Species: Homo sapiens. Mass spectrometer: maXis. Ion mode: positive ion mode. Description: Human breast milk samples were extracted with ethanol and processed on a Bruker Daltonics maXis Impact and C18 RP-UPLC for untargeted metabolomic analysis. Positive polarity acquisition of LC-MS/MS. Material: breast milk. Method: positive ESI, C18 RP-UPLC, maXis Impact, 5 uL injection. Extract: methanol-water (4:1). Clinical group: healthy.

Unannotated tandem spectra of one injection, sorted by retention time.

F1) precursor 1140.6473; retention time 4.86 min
226.1185, 100
1051.5951, 43
183.1482, 41
323.1699, 39
436.2545, 39
354.1768, 38
327.1648, 36
624.3702, 34
511.2888, 33
309.1569, 27
1052.5942, 27
862.4685, 27
355.2336, 26
625.3652, 24
426.2358, 23
211.1445, 22
408.2560, 21
729.4005, 20
280.1654, 19
453.2461, 19
184.1526, 19
227.1729, 19

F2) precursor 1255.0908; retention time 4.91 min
226.1172, 100
410.2376, 60
911.4960, 48
211.1418, 48
340.1612, 48
453.2446, 48
268.1689, 42
480.3127, 40
367.2368, 39
578.3009, 36
1243.1735, 36
282.1815, 35
1074.5608, 33
846.4339, 32
912.5039, 32
204.0852, 32
1242.6720, 31
183.1494, 29
245.1271, 29
233.1285, 28
566.3290, 28
549.3394, 28

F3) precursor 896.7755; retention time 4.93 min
226.1172, 100
211.1455, 37
217.1331, 25
169.0984, 25
183.1480, 23
245.1234, 23
209.0932, 21
227.1077, 21
436.2482, 20
198.1199, 19
323.1745, 18
233.1329, 17
473.2402, 17
340.1956, 16
622.0352, 16
511.2944, 16
550.3397, 16
268.1628, 15
274.0896, 15
226.1517, 14
686.3936, 14
205.0927, 14

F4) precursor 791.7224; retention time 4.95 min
226.1175, 100
345.1769, 56
211.1416, 39
198.1251, 30
183.1480, 25
129.0982, 22
217.1337, 22
115.0867, 20
346.1817, 19
209.0885, 19
780.4131, 19
470.2427, 18
230.1153, 17
199.1044, 17
327.1685, 17
227.1216, 16
341.1494, 16
323.1612, 15
227.1096, 14
436.2523, 14
339.1980, 14
110.0742, 13

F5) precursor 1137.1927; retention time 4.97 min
226.1163, 100
211.1447, 41
183.1483, 38
436.2532, 29
138.0534, 28
204.0882, 27
410.2377, 25
323.1723, 24
511.2852, 21
366.1409, 18
697.3575, 18
274.0883, 18
598.3073, 17
624.3698, 17
339.2033, 16
217.1344, 16
169.1315, 16
168.0633, 16
327.1679, 16
227.1209, 15
318.1411, 13
453.2405, 13

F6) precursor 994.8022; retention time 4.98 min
226.1184, 100
211.1436, 51
183.1480, 43
436.2542, 31
323.1693, 24
268.1650, 19
115.0865, 18
227.1195, 17
354.1777, 16
624.3707, 16
198.1246, 16
453.2438, 15
138.0542, 14
470.2407, 14
327.1700, 14
204.0865, 13
511.2867, 13
339.2019, 13
598.2972, 13
697.3683, 12
716.3591, 12
340.1644, 12

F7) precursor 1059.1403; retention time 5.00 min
226.1182, 100
211.1440, 50
436.2525, 49
323.1718, 42
183.1495, 41
354.1779, 28
198.1232, 27
511.2857, 27
115.0862, 23
268.1653, 23
227.1217, 23
226.1524, 22
204.0868, 21
452.2858, 19
453.2466, 19
327.1672, 19
624.3807, 19
470.2448, 18
946.5387, 18
697.3729, 18
340.1618, 17
217.1322, 16

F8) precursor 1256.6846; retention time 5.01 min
226.1181, 100
436.2538, 45
183.1467, 44
211.1458, 40
410.2360, 31
598.3021, 29
354.1773, 25
169.0961, 24
367.2326, 23
438.2352, 23
268.1653, 23
204.0844, 23
1143.6512, 21
511.2851, 20
226.1568, 19
566.3329, 19
327.1622, 19
366.1394, 18
217.1329, 18
408.2554, 17
624.3695, 17
323.1706, 17

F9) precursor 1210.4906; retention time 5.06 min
226.1182, 100
183.1480, 66
211.1447, 51
436.2567, 47
410.2389, 36
453.2458, 30
323.1706, 28
354.1779, 27
566.3261, 25
268.1671, 22
198.1236, 21
169.1354, 21
339.2021, 20
422.2390, 20
624.3765, 19
1059.6189, 19
227.1269, 19
138.0547, 19
245.1314, 18
480.3178, 18
261.1253, 18
136.0787, 17

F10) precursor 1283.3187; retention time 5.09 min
226.1189, 100
211.1433, 55
183.1483, 50
436.2563, 46
624.3679, 42
323.1714, 33
408.2569, 27
1280.0826, 26
470.2454, 25
511.2896, 24
1280.2651, 23
1016.0739, 22
327.1713, 22
367.2321, 22
1059.6246, 22
1060.6121, 20
437.2596, 19
226.1514, 19
198.1238, 18
1279.9108, 17
697.3666, 16
1144.6467, 16

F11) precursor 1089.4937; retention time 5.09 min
226.1183, 100
183.1490, 65
211.1442, 52
198.1234, 26
436.2576, 25
136.0756, 24
323.1768, 21
367.2346, 20
110.0715, 19
354.1742, 19
624.3732, 18
473.2354, 17
227.1185, 17
245.1270, 16
453.2447, 16
327.1710, 16
243.1414, 16
507.2236, 15
268.1678, 15
197.1289, 15
169.1316, 15
1059.6177, 14

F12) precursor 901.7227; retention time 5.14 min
226.1177, 100
183.1490, 58
211.1432, 53
203.1201, 46
323.1726, 36
354.1764, 33
624.3696, 31
155.1173, 29
197.1273, 25
697.3649, 22
436.2522, 22
169.1333, 22
231.1154, 21
598.3047, 20
198.1239, 20
511.2836, 19
507.2249, 19
110.0706, 18
327.1688, 18
453.2438, 15
227.1196, 15
243.1443, 15

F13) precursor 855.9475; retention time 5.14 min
226.1184, 100
183.1483, 52
211.1455, 35
198.1235, 33
507.2232, 29
323.1718, 29
245.1276, 25
110.0715, 24
354.1719, 23
640.3679, 21
243.1451, 20
511.2841, 18
197.1278, 18
453.2422, 17
252.1084, 17
226.1557, 16
640.8776, 16
169.1360, 15
598.3073, 15
286.1410, 14
396.2213, 14
309.1599, 14

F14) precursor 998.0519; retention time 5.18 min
226.1181, 100
211.1446, 46
183.1485, 42
323.1706, 37
624.3744, 32
354.1750, 31
436.2515, 26
453.2464, 23
198.1230, 22
286.1405, 22
169.1324, 19
381.2136, 19
327.1647, 18
268.1285, 18
197.1291, 17
598.3082, 16
185.0928, 16
511.2863, 15
408.2559, 15
217.1331, 15
226.1534, 14
905.4865, 14

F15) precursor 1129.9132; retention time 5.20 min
226.1177, 100
211.1435, 65
198.1244, 54
183.1474, 42
410.2390, 35
367.2350, 33
436.2573, 33
323.1720, 29
268.1675, 28
354.1794, 26
169.1327, 22
511.2865, 21
227.1171, 21
440.2505, 20
453.2444, 20
519.2670, 20
480.3183, 20
624.3749, 19
598.3121, 19
549.3325, 19
282.1838, 19
426.2390, 18

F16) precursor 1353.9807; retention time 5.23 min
226.1203, 100
410.2373, 52
268.1649, 51
436.2512, 48
566.3264, 39
211.1421, 39
169.1000, 38
183.1479, 35
1143.6458, 34
367.2363, 33
473.2430, 30
550.3336, 27
578.2963, 26
282.1870, 26
233.1252, 25
244.1635, 25
207.1142, 25
624.3708, 24
478.2612, 24
197.1284, 23
344.1923, 22
677.4020, 22

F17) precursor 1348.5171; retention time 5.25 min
226.1181, 100
436.2560, 38
911.4928, 35
480.3170, 26
367.2294, 26
211.1426, 26
624.3766, 26
268.1639, 25
323.1725, 24
183.1504, 24
566.3223, 24
1144.6465, 21
511.2855, 21
1059.6132, 20
410.2378, 20
1143.6344, 18
1074.5686, 18
578.2927, 17
227.1193, 16
677.3948, 15
169.1328, 15
862.4775, 15

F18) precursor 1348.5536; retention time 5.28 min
226.1168, 100
183.1471, 66
436.2547, 64
211.1464, 55
453.2453, 52
511.2845, 50
911.5056, 44
268.1669, 40
410.2407, 39
367.2362, 33
912.5004, 32
480.3228, 31
625.3730, 31
1143.6654, 30
227.1128, 28
1074.5616, 27
323.1747, 26
340.1665, 25
197.1262, 24
309.1557, 24
339.2361, 24
578.3054, 23

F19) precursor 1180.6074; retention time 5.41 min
226.1170, 100
183.1486, 61
367.2319, 50
268.1656, 37
436.2533, 37
211.1414, 31
354.1732, 31
697.3652, 30
511.2997, 27
323.1715, 26
624.3698, 26
410.2352, 25
1143.6837, 24
437.2589, 24
198.1227, 24
226.1573, 23
453.2431, 23
1074.5648, 23
169.1308, 23
572.3201, 22
197.1276, 22
598.3066, 22

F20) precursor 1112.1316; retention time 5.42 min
226.1175, 100
211.1441, 49
183.1499, 49
436.2510, 34
268.1646, 33
453.2425, 25
367.2324, 23
511.2899, 21
169.1319, 20
911.5002, 19
115.0854, 18
318.1470, 17
912.5020, 17
169.0969, 17
323.1749, 16
327.1634, 16
324.2262, 16
207.1140, 16
354.1829, 16
566.3310, 16
598.3047, 16
410.2383, 16

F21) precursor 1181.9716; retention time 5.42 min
226.1182, 100
183.1485, 49
436.2574, 41
211.1446, 36
268.1670, 26
598.3059, 26
205.1184, 23
578.3030, 22
367.2387, 22
1143.6387, 20
911.4929, 18
354.1795, 18
453.2460, 18
363.1629, 18
227.1195, 17
198.1256, 17
323.1663, 17
549.3387, 16
437.2606, 15
110.0697, 14
408.2549, 14
663.4197, 14

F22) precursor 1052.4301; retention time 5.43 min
226.1188, 100
183.1486, 72
211.1455, 57
323.1699, 41
169.1324, 31
197.1268, 27
354.1765, 25
436.2540, 24
598.3059, 21
298.1760, 19
226.1507, 19
198.1248, 18
327.1648, 18
229.1373, 17
453.2413, 17
227.1202, 17
511.2866, 16
624.3748, 15
408.2524, 15
946.5331, 14
268.1667, 13
507.2262, 13

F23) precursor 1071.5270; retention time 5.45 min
226.1183, 100
183.1491, 47
211.1459, 42
354.1827, 31
323.1687, 25
410.2371, 23
473.2366, 22
169.1315, 21
212.1458, 19
110.0731, 19
252.1099, 18
199.1286, 18
862.4785, 17
104.0529, 16
340.1608, 16
453.2464, 16
197.1275, 15
282.1797, 15
324.2321, 15
470.2411, 15
227.1121, 15
339.2356, 14

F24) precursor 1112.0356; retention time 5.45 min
226.1194, 100
211.1443, 48
323.1740, 39
198.1239, 34
436.2591, 33
183.1482, 29
410.2451, 23
261.1260, 23
624.3660, 23
598.2927, 23
453.2447, 21
340.1692, 20
101.0697, 19
318.1504, 19
227.1228, 18
115.0850, 18
776.4658, 18
197.1292, 17
169.1323, 17
268.1678, 17
226.1519, 17
677.3964, 17

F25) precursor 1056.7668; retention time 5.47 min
226.1179, 100
183.1496, 32
211.1431, 25
323.1690, 18
245.1290, 17
198.1216, 17
268.1648, 17
436.2513, 16
339.2039, 16
203.1204, 15
110.0727, 15
197.1283, 15
229.1345, 14
453.2482, 14
365.1939, 14
470.2470, 13
697.3737, 13
448.2271, 13
340.1928, 12
205.1167, 12
598.2964, 12
282.1838, 12

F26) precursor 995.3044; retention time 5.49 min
226.1189, 100
183.1486, 59
624.3718, 33
268.1637, 30
169.0976, 28
453.2423, 28
436.2539, 27
227.1192, 26
198.1238, 25
363.1654, 25
873.5519, 24
211.1425, 23
598.3050, 21
217.1346, 21
729.4073, 20
862.4681, 19
339.2054, 18
410.2403, 18
341.1639, 17
578.3018, 17
799.9583, 17
776.4576, 17

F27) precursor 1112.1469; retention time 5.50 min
226.1182, 100
183.1472, 30
211.1436, 23
110.0733, 22
268.1655, 18
470.2432, 18
198.1208, 15
340.1853, 14
169.0976, 14
487.2755, 13
598.2989, 13
410.2417, 13
205.1163, 13
436.2569, 13
480.3185, 12
233.1311, 11
713.4362, 11
621.8580, 11
511.2787, 11
354.1767, 10
453.2472, 10
426.2369, 10

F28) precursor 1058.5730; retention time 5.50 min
226.1186, 100
211.1435, 31
183.1477, 30
198.1236, 24
323.1681, 22
436.2511, 19
169.1309, 18
226.1537, 18
624.3626, 16
115.0859, 15
600.2742, 14
136.0772, 14
282.1747, 14
729.3928, 14
598.2880, 13
621.3508, 13
323.2004, 13
197.1323, 12
622.0586, 12
233.1278, 12
889.4914, 11
661.3657, 11

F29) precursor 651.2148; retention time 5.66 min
337.1046, 100
338.1047, 27
339.1125, 12
410.8671, 8
475.1486, 7
380.3689, 7
496.9977, 6
387.9777, 6
557.1365, 6
287.9971, 6
572.9623, 6
444.7826, 6
335.2158, 6
370.3334, 6
602.0218, 6
447.4243, 5
388.8920, 5
365.1478, 5
487.0204, 5
523.1160, 5
560.0688, 5
210.1929, 5

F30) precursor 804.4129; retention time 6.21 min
339.2886, 100
340.2944, 27
220.0394, 22
558.3160, 13
268.0562, 11
226.1189, 9
559.3143, 8
653.1515, 8
671.0684, 8
279.9495, 7
466.1330, 7
410.0956, 7
475.9837, 7
288.9145, 7
341.3255, 6
181.0415, 6
249.9832, 6
644.8151, 6
195.1752, 6
195.1040, 5
149.0513, 5
641.6082, 5

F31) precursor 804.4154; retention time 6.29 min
339.2887, 100
558.3177, 90
559.3272, 25
220.0371, 21
540.3090, 19
340.2933, 18
606.3385, 15
588.3309, 15
152.0706, 14
560.3281, 9
570.3154, 9
804.4120, 9
541.3124, 8
294.0707, 8
140.0697, 7
589.3376, 7
480.3201, 7
188.0894, 6
786.3965, 6
350.1508, 6
368.1505, 5
607.3492, 5

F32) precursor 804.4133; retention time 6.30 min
339.2886, 100
558.3190, 91
559.3225, 32
540.3106, 23
340.2934, 20
152.0717, 19
220.0350, 18
541.3074, 12
140.0703, 11
588.3279, 9
560.3265, 9
188.0899, 9
606.3358, 8
294.0714, 8
804.4049, 7
350.1432, 6
768.3958, 6
542.3118, 4
368.1547, 4
122.0602, 4
642.3595, 4
106.0622, 4

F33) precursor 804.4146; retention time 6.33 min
558.3185, 100
339.2900, 90
340.2910, 35
540.3104, 33
559.3218, 24
220.0340, 20
152.0681, 16
588.3268, 15
122.0611, 9
606.3484, 9
140.0716, 8
541.3145, 8
188.0920, 8
804.4101, 7
294.0708, 6
368.1681, 5
350.1429, 5
480.3127, 5
560.3425, 5
589.3319, 5
170.0844, 4
768.3989, 4

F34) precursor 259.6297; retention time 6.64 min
190.9634, 100
136.9309, 66
184.0979, 28
172.9556, 16
154.9452, 16
194.9561, 12
183.0913, 11
100.0673, 9
228.9740, 9
159.9060, 7
163.0831, 7
185.0366, 7
124.9991, 7
248.0403, 7
189.0809, 7
192.9568, 7
161.0268, 7
131.0036, 7
128.0617, 7
136.9571, 6
149.0180, 6
216.0034, 6

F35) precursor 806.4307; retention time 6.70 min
560.3322, 100
341.3058, 97
342.3079, 22
561.3383, 21
542.3281, 20
590.3405, 18
152.0700, 17
220.0364, 14
608.3456, 12
543.3180, 10
140.0720, 9
122.0596, 8
294.0742, 8
770.4097, 7
188.0938, 7
562.3288, 7
806.4294, 6
771.4106, 6
350.1524, 5
482.3297, 5
343.3084, 4
544.3260, 4

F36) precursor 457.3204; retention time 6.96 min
275.1521, 100
293.1616, 40
257.1408, 22
276.1568, 14
239.1325, 11
311.1732, 9
294.1657, 8
277.1870, 4
258.1460, 3
275.2095, 2

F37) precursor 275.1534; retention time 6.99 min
275.1517, 100
257.1424, 24
239.1291, 9
258.1483, 6
240.1327, 3
84.9574, 3
213.0814, 3
237.1108, 2
181.0036, 2
201.0412, 2
117.0214, 2
137.0269, 2
173.0962, 2
258.1790, 2
147.0016, 2
128.9893, 2
241.1302, 2
162.0174, 2
176.0050, 2
259.1661, 2

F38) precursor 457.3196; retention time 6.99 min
275.1523, 100
257.1425, 29
293.1649, 24
239.1322, 11
276.1515, 6
311.1723, 4
277.1886, 4
276.1800, 4
275.1186, 3
223.1623, 3
240.1344, 3
289.1094, 3
285.1705, 3
369.9642, 3
313.1755, 3
320.8862, 3
297.1587, 2
299.1436, 2
295.1678, 2
345.1779, 2
405.3429, 2
367.7944, 2

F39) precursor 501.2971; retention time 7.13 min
461.2650, 100
341.3063, 43
195.0043, 18
477.2640, 8
236.1477, 8
228.9758, 8
443.2677, 7
308.9452, 7
290.9349, 7
495.2398, 6
421.2114, 6
477.2016, 6
161.9665, 5
444.0447, 5
382.3086, 5
275.1583, 5
341.2340, 5
462.2631, 5
381.2916, 4
326.9670, 4
423.1885, 4
123.1144, 4

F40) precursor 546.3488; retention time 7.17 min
487.2784, 100
488.2817, 37
146.9798, 27
341.3024, 15
461.2636, 15
104.1074, 14
546.3564, 11
86.1043, 8
240.0988, 7
337.1986, 6
362.2379, 6
208.0038, 6
342.3064, 6
323.0595, 6
247.2042, 5
109.0995, 5
212.0532, 5
283.1637, 5
437.0453, 5
377.1278, 5
334.1310, 5
382.1767, 5

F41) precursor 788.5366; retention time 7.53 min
184.0735, 100
603.5372, 20
605.5485, 11
267.2642, 6
786.6053, 6
560.7737, 5
604.5333, 4
433.4338, 4
263.2311, 4
589.0836, 4
602.5292, 4
510.9402, 4
185.0774, 3
425.0622, 3
431.0055, 3
233.0814, 3
620.8148, 3
398.9606, 3
633.0007, 3
163.1449, 3
731.0612, 3
608.9164, 3

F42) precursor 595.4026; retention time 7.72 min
335.1898, 100
317.1797, 67
336.1947, 17
318.1815, 11
319.1848, 3
353.2059, 3
337.1884, 2

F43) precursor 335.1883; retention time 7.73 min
335.1878, 100
317.1798, 80
174.9899, 24
140.9852, 21
166.9988, 20
318.1866, 16
146.9968, 15
185.0092, 15
188.9968, 14
142.9901, 13
153.9939, 13
333.1580, 13
225.0530, 11
198.9980, 10
165.0073, 10
297.1324, 9
190.9995, 9
195.0344, 9
177.0200, 9
161.0090, 8
241.0497, 8
245.0976, 8

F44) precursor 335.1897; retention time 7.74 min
335.1890, 100
317.1779, 75
318.1797, 20
140.9833, 17
167.0008, 15
179.0407, 14
185.0085, 13
189.0019, 10
169.0152, 10
156.9789, 10
130.9805, 9
150.0584, 9
201.0033, 8
170.9902, 8
183.0050, 8
183.0341, 8
165.0213, 8
257.1125, 7
245.1068, 7
200.0306, 7
301.1956, 7
253.0722, 6

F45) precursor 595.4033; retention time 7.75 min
335.1896, 100
317.1790, 68
336.1945, 17
318.1811, 6
353.1956, 5
301.2122, 4
331.2110, 3
313.2693, 3
283.0867, 3
535.4208, 2
208.9724, 2
239.2418, 2
343.1072, 2
319.2033, 2
270.9939, 2
369.2632, 2
463.2148, 2
430.1150, 2

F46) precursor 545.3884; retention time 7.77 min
335.1907, 100
317.1772, 75
318.1798, 26
336.1918, 12
353.1953, 5
245.1077, 4
462.3337, 4
338.1186, 4
255.0936, 4
185.0250, 4
339.1884, 4
528.1157, 4
250.1081, 4
413.2218, 4
319.1968, 3
356.1608, 3
146.9800, 3
184.0679, 3
195.0642, 3
461.2797, 3
184.0945, 3
465.2279, 3

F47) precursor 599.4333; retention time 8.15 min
337.2045, 100
355.2171, 23
338.2081, 14
319.1944, 13
320.1969, 4
356.2193, 3
321.2323, 3

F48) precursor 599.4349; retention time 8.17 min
337.2053, 100
319.1943, 30
355.2159, 22
338.2061, 20
320.1996, 9
356.2171, 4
321.2220, 3
357.2237, 2
339.2069, 2

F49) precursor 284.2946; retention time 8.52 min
284.2973, 100
97.1022, 13
121.1009, 13
282.2234, 12
95.0870, 11
251.9074, 10
163.1454, 10
93.0692, 9
204.8673, 8
211.1456, 8
210.8811, 7
118.9849, 7
128.1032, 6
134.0855, 6
102.0874, 6
235.8878, 6
111.0798, 6
111.1182, 6
149.1301, 6
157.1651, 6
191.1742, 6
182.1586, 6

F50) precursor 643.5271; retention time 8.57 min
643.5244, 100
184.0739, 27
337.1066, 7
340.3054, 6
361.2681, 6
339.2860, 5
171.0186, 4
398.8513, 4
427.1421, 4
206.9802, 3
513.7740, 3
597.0336, 3
641.4371, 3
581.7728, 3
357.2195, 3
413.0910, 3
121.0439, 3
338.1065, 3
359.1754, 3
221.1019, 3
454.6916, 3
641.5095, 3

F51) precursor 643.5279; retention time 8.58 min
643.5290, 100
184.0731, 30
641.9421, 11
339.2905, 6
641.4367, 6
340.2913, 4
373.3051, 4
305.2449, 4
161.9484, 4
321.1197, 4
361.2813, 4
380.8616, 4
573.7394, 4
210.9879, 3
279.0066, 3
365.1097, 3
315.1867, 3
302.8880, 3

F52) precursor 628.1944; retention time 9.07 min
355.0701, 100
299.0609, 73
223.0623, 46
285.0107, 40
359.0308, 33
225.0441, 30
356.0758, 25
300.0614, 25
371.1030, 22
167.0543, 18
429.0920, 18
281.0494, 18
303.0188, 14
226.0412, 13
224.0693, 12
357.0622, 11
286.0093, 11
373.0848, 10
282.0520, 9
372.0970, 8
268.9828, 8
361.0271, 8

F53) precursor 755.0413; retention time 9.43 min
184.0745, 100
233.1768, 29
563.3751, 26
505.3344, 25
146.9817, 18
621.4204, 16
697.4703, 15
363.2874, 15
175.1319, 14
679.4664, 14
622.4131, 12
506.3356, 11
507.3461, 11
361.2738, 11
617.5045, 11
337.2831, 11
364.2872, 10
737.5007, 10
117.1079, 9
108.0827, 9
284.0053, 9
157.1204, 9

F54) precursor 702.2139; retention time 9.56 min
355.0705, 100
299.0627, 68
359.0298, 52
184.0734, 50
223.0633, 32
285.0094, 22
356.0717, 21
225.0441, 20
357.0711, 18
371.1042, 17
360.0319, 15
300.0625, 15
373.0798, 14
429.0920, 14
297.0840, 13
341.0168, 13
281.0535, 12
303.0210, 12
167.0542, 11
430.0878, 10
224.0616, 10
372.1010, 8

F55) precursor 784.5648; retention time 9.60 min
184.0738, 100
603.5377, 13
185.0760, 9
782.5606, 8
505.3268, 8
679.4698, 6
115.0755, 5
390.2619, 5
233.1803, 5
737.5046, 5
621.4244, 5
175.1293, 5
447.2945, 4
564.3722, 4
117.0877, 4
563.3964, 4
87.0465, 4
617.5256, 4
503.3231, 3
738.5117, 3
255.1573, 3
680.4479, 3

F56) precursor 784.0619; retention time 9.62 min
184.0735, 100
389.2566, 17
233.1726, 11
563.3843, 10
447.2925, 10
679.4553, 7
505.3401, 6
737.5018, 6
622.4236, 6
175.1320, 5
619.4117, 5
357.7756, 5
621.4205, 4
339.2891, 4
738.5222, 4
448.2943, 4
601.5254, 4
425.3024, 4
311.1916, 4
643.4932, 3
617.5089, 3
371.2398, 3

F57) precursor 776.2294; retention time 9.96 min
355.0711, 100
299.0604, 63
359.0294, 50
223.0642, 44
356.0721, 31
285.0103, 30
357.0680, 28
371.1028, 28
429.0902, 22
225.0429, 20
300.0626, 15
341.0160, 14
281.0505, 13
372.1009, 13
167.0549, 13
360.0306, 12
297.0811, 12
430.0934, 10
373.0875, 9
301.0624, 9
224.0648, 8
374.0792, 7

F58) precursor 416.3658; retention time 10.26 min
151.0750, 100
416.3637, 25
191.1080, 24
152.0813, 21
150.0678, 20
123.0836, 8
192.1102, 7
122.0721, 6
177.0934, 6
149.1107, 4
373.3096, 3
178.0929, 3
205.1218, 3
164.0779, 3
285.0898, 3
89.0615, 2
124.0864, 2
414.3709, 2
194.1087, 2
180.1222, 2
369.2268, 2
189.1317, 2

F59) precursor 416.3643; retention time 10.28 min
151.0752, 100
150.0680, 25
191.1075, 21
416.3661, 17
152.0803, 16
123.0806, 6
122.0723, 6
177.0903, 4
163.0743, 4
192.1122, 3
164.0831, 3
205.1208, 3
95.0862, 2
111.0439, 2
153.0889, 2
